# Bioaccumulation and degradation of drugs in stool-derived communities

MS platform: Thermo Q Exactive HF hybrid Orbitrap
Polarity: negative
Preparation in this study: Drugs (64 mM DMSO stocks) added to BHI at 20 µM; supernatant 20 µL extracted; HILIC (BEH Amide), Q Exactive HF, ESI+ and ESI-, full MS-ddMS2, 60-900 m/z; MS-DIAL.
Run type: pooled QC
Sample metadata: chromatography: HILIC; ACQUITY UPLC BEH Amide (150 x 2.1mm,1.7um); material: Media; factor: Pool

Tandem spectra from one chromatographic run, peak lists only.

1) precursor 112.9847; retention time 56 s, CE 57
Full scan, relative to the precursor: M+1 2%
      M/Z        RA
-------------------
   68.995       100
  112.984         4

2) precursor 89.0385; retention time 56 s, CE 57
      M/Z        RA
-------------------
   50.499        31
   58.202        32
   71.013       100
   76.817        29
   87.008        53

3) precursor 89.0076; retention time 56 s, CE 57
      M/Z        RA
-------------------
   57.252        26
   61.673        24
   69.192        28
   71.013       100
   75.819        26
   78.430        29
   87.008        49

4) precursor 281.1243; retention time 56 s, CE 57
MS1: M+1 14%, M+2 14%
      M/Z        RA
-------------------
   61.987       100
   66.712        16
   77.195        18
  107.589        17
  115.299        18
  127.613        17
  131.878        17
  146.327        18
  177.532        17
  248.687        16

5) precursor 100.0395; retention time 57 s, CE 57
      M/Z        RA
-------------------
   72.045        44
  100.040       100

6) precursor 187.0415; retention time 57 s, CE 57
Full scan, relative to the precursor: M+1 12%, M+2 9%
      M/Z        RA
-------------------
   71.013         4
  114.998         2
  115.020        78
  116.995         2
  187.041       100

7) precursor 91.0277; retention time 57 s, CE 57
      M/Z        RA
-------------------
   61.625         5
   62.646         6
   91.028       100

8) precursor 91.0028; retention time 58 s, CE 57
      M/Z        RA
-------------------
   60.079        94
   71.236        98
   73.062       100
   84.233        95

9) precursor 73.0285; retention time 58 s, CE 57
      M/Z        RA
-------------------
   72.992         2
   73.029       100

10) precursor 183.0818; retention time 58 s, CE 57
      M/Z        RA
-------------------
   66.974        10
   68.995        19
  112.985        18
  116.995        16
  139.092       100
  161.880        12
  183.082       100

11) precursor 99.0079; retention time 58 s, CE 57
      M/Z        RA
-------------------
   55.018        23
   99.008       100

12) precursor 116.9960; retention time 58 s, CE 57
      M/Z        RA
-------------------
   73.029       100
   99.008        11

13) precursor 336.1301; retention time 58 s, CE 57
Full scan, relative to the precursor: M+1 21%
      M/Z        RA
-------------------
   68.949        21
   73.029        38
   81.032        23
  117.018       100
  147.027        21
  155.956        26

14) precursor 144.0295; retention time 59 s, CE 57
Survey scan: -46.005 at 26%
      M/Z        RA
-------------------
  100.040       100

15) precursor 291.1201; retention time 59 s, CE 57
      M/Z        RA
-------------------
   50.916        59
   52.943        46
  116.995        57
  117.018       100
  247.108        74

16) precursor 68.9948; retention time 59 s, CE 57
      M/Z        RA
-------------------
   55.508         3
   60.599         4
   68.995       100

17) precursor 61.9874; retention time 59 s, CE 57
      M/Z        RA
-------------------
   61.987       100

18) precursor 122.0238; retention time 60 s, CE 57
      M/Z        RA
-------------------
   66.586        41
   69.994        37
   78.254        42
   81.259        42
   93.608        47
  122.024       100

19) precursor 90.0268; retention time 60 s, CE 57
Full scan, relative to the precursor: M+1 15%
      M/Z        RA
-------------------
   62.830         3
   79.758         3
   90.027       100

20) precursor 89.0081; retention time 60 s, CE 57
      M/Z        RA
-------------------
   53.552       100
   69.909        87

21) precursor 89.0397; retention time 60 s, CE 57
      M/Z        RA
-------------------
   65.941        72
   71.013        91
   87.008       100

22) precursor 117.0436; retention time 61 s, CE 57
      M/Z        RA
-------------------
   73.029       100
   99.008         9

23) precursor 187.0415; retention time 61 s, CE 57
      M/Z        RA
-------------------
   71.013         6
   84.015         2
  115.020        90
  116.995         3
  187.042       100

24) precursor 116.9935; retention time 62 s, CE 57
      M/Z        RA
-------------------
   73.029       100
   99.008        11

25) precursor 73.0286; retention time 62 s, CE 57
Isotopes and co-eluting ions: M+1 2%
      M/Z        RA
-------------------
   58.439         2
   59.757         1
   73.029       100

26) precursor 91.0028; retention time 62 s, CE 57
      M/Z        RA
-------------------
   50.514        71
   75.969        83
   82.895       100

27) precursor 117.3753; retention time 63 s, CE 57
      M/Z        RA
-------------------
   73.029       100
   99.008         9

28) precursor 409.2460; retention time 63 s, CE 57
      M/Z        RA
-------------------
   50.965        23
   99.979        20
  213.123        53
  409.245       100

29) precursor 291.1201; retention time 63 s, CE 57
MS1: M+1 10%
      M/Z        RA
-------------------
   53.033        61
   62.079        61
   79.957        79
   80.964        71
  116.994        65
  117.018       100
  223.101        64

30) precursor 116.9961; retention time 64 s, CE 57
      M/Z        RA
-------------------
   73.029       100
   99.008        11

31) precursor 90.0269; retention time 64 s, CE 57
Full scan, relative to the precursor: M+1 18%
      M/Z        RA
-------------------
   52.433         7
   90.027       100

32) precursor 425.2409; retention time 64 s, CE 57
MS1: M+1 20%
      M/Z        RA
-------------------
   57.331        21
   63.294        19
   85.774        22
  100.108        20
  181.280        23
  236.445        19
  425.241       100

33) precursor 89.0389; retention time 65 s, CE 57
      M/Z        RA
-------------------
   71.013       100
   75.878        67
   87.008        95

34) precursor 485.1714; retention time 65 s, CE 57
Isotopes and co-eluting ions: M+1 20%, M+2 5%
      M/Z        RA
-------------------
   57.354        74
   60.253        74
   66.769        85
   87.160       100
   91.313       100
   92.170        83

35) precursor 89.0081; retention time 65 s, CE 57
      M/Z        RA
-------------------
   57.992        58
   71.013       100
   76.079        67
   87.008        57

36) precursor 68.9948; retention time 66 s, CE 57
      M/Z        RA
-------------------
   55.876         5
   66.813         5
   68.995       100

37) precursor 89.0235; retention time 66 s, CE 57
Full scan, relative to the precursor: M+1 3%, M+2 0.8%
      M/Z        RA
-------------------
   69.329         4
   89.024       100

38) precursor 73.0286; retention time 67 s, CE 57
      M/Z        RA
-------------------
   68.850         3
   73.029       100

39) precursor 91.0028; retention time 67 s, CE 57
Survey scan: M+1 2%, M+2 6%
      M/Z        RA
-------------------
   65.043       100

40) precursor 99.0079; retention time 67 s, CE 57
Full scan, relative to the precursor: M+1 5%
      M/Z        RA
-------------------
   95.958        28
   99.008       100
